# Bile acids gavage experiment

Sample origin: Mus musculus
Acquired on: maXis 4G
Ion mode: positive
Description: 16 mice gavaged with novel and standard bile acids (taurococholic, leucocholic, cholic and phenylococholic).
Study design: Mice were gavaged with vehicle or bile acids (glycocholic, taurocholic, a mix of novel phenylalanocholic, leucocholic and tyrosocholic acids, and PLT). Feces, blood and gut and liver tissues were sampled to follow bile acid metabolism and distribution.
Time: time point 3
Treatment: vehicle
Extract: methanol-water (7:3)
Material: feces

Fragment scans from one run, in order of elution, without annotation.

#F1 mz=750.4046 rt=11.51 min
mz,intensity
175.0366,8
226.9488,9
270.9789,17
309.0369,6
311.0039,7
571.4391,7
709.3804,100
710.3815,52
711.3732,42
712.3815,17

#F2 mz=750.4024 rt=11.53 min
mz,intensity
135.0023,14
158.9657,11
175.1371,7
226.9553,25
261.1524,6
270.9736,9
709.3779,100
710.3843,32
711.3784,48
712.3735,14

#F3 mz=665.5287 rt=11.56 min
mz,intensity
158.9655,19
159.9668,8
176.0662,10
193.0869,8
226.9489,50
241.0050,8
311.2685,11
311.2922,20
663.4456,11
665.5302,100

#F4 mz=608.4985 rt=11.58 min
mz,intensity
90.9791,8
123.0446,10
135.0056,28
158.9634,10
175.0302,9
200.9527,10
270.9775,16
283.2643,10
328.2596,8
608.4973,100

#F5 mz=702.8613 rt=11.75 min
mz,intensity
90.9820,7
133.0854,4
135.0046,7
158.9666,24
226.9543,100
294.9540,5
362.9251,9
430.9125,6
447.2903,4
639.5099,10

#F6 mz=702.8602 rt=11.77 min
mz,intensity
90.9828,7
135.0056,8
158.9667,20
162.0496,7
226.9526,100
227.9526,7
235.1577,9
294.9381,10
362.9246,18
639.4871,12

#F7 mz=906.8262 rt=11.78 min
mz,intensity
133.0906,7
158.9716,17
205.1231,7
213.1009,7
226.9536,100
270.9788,7
362.9283,26
430.9111,19
566.8906,9
668.8156,7

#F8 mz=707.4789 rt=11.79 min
mz,intensity
90.9845,9
135.0052,6
226.9562,19
303.2254,8
321.1351,6
337.2714,12
608.3979,6
639.4966,100
640.4348,6
640.5017,48

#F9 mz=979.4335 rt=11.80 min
mz,intensity
158.9673,18
226.9536,100
294.9297,5
362.9294,11

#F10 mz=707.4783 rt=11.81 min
mz,intensity
303.2323,6
639.4977,100
640.4982,50
641.5146,11

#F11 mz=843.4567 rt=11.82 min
mz,intensity
90.9817,18
158.9675,67
181.0868,5
226.9536,100
227.9563,9

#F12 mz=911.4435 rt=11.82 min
mz,intensity
158.9657,11
226.9533,100
228.9559,4
294.9403,11
639.4910,5

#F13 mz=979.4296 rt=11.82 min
mz,intensity
158.9660,10
226.9532,100
362.9241,10

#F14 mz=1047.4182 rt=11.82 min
mz,intensity
133.9836,4
158.9712,6
226.9515,100
227.9590,7
294.9379,13
362.9297,42
363.9261,7
430.9111,20
432.9149,5

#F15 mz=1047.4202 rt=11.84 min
mz,intensity
226.9524,100
294.9360,22
362.9279,36
385.2137,4
395.1691,4
430.9165,18

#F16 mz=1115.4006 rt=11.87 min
mz,intensity
158.9640,9
226.9529,97
336.9238,6
362.9277,100
363.9278,7
364.9189,7
364.9793,6
430.9151,48
498.9120,20
503.4625,8

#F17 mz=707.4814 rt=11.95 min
mz,intensity
495.2678,26
551.3282,39
552.3198,27
607.3967,33
608.3986,20
639.4943,100
640.5024,55
641.5021,19
663.4569,39
664.4684,17

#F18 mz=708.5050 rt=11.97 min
mz,intensity
495.2697,59
496.2640,19
551.3292,85
552.3310,22
607.3884,62
608.3943,36
609.3947,19
639.4992,100
640.4926,39
663.4554,36

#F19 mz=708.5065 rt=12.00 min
mz,intensity
495.2703,75
496.2666,17
551.3270,100
552.3351,37
607.3920,93
608.3993,33
639.4982,35
640.4944,14
663.4518,44
664.4498,25

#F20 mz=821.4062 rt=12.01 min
mz,intensity
158.1563,5
161.0268,4
161.1456,4
226.9622,5
237.1544,5
270.9718,4
685.4353,100
686.4451,37
687.4404,16

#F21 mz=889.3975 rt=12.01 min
mz,intensity
158.9673,39
159.9682,10
225.0340,5
226.9544,100
229.2750,5
239.0003,6
311.1348,10
407.2447,5
528.9212,7
685.4380,6

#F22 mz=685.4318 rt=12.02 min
mz,intensity
685.4366,100

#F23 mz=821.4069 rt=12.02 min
mz,intensity
115.1122,5
226.9518,11
298.9785,7
331.0754,4
335.2208,4
685.4376,100
686.4431,37
687.4449,14

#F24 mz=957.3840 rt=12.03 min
mz,intensity
158.9686,10
226.9521,85
227.9575,9
291.1208,9
293.1344,18
293.1707,10
294.9424,8
295.1523,100
296.1572,18
685.4460,14

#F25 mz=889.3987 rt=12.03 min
mz,intensity
90.9828,10
158.9682,48
201.1092,7
215.0316,6
226.9514,100
227.9576,9
270.9793,11
441.3140,7
476.3041,6
685.4531,10

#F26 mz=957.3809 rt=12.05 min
mz,intensity
135.0064,8
158.9674,15
226.9513,100
293.1335,16
293.1740,9
294.1255,10
294.9368,18
295.1500,80
296.1571,23
686.4407,9

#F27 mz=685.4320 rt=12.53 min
mz,intensity
123.0401,3
135.0053,3
197.0793,7
226.9687,4
235.1247,3
237.1105,10
295.1521,4
438.1605,3
615.4480,4
685.4324,100

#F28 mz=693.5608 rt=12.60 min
mz,intensity
158.9689,5
217.0887,8
226.9541,9
249.1159,6
311.3006,5
335.1817,7
353.2586,16
354.2709,7
355.0326,5
693.5641,100

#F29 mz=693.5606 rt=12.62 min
mz,intensity
158.9657,4
193.0837,4
211.0927,4
226.9520,10
233.0468,3
311.2850,3
333.1891,3
337.1545,4
353.2636,10
693.5615,100

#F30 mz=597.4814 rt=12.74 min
mz,intensity
205.0854,8
209.0767,5
226.9526,19
235.1306,7
237.1175,5
291.1296,6
323.1242,6
323.1534,11
540.3381,5
597.4844,100

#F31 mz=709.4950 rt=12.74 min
mz,intensity
104.9971,8
226.9498,16
231.0973,9
337.2643,10
393.2161,7
551.3246,8
641.5065,100
642.5217,25
643.5200,8
663.4267,8

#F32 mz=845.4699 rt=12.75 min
mz,intensity
90.9841,10
158.9667,64
192.1329,7
193.0879,8
197.0775,8
226.9523,100
227.9492,8
270.9779,9
641.5011,15
843.7806,8

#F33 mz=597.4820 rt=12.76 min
mz,intensity
123.0412,3
134.0240,3
179.0699,2
207.0990,2
209.0766,6
239.1148,2
281.0339,2
309.1766,3
595.3636,4
597.4836,100

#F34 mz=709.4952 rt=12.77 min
mz,intensity
135.0058,4
362.2668,6
368.1727,4
495.2677,4
641.5121,100
642.4412,6
642.5136,37
643.5135,13
663.4484,6

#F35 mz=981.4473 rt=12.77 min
mz,intensity
90.9826,4
158.9663,13
163.0758,4
226.9510,100
270.9744,7
362.9326,11

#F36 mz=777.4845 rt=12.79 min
mz,intensity
158.9649,7
179.0637,6
197.0175,5
253.0870,5
298.9724,5
407.2074,5
543.3454,5
641.5081,100
642.5172,33
643.5177,14

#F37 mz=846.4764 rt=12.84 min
mz,intensity
90.9765,8
158.9658,45
159.9730,8
190.1221,6
213.1091,6
226.9523,100
227.9620,10
231.0561,7
327.2392,9
413.2843,6

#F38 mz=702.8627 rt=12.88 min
mz,intensity
90.9789,8
120.9897,6
158.9703,18
162.0525,18
163.0009,6
177.0884,7
181.0855,6
226.9518,100
239.1313,6
362.9336,20

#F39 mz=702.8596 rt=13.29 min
mz,intensity
158.9660,18
226.9520,100
362.9237,13

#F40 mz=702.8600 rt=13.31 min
mz,intensity
158.9656,12
226.9505,100
294.9363,7
362.9253,20
430.9122,6
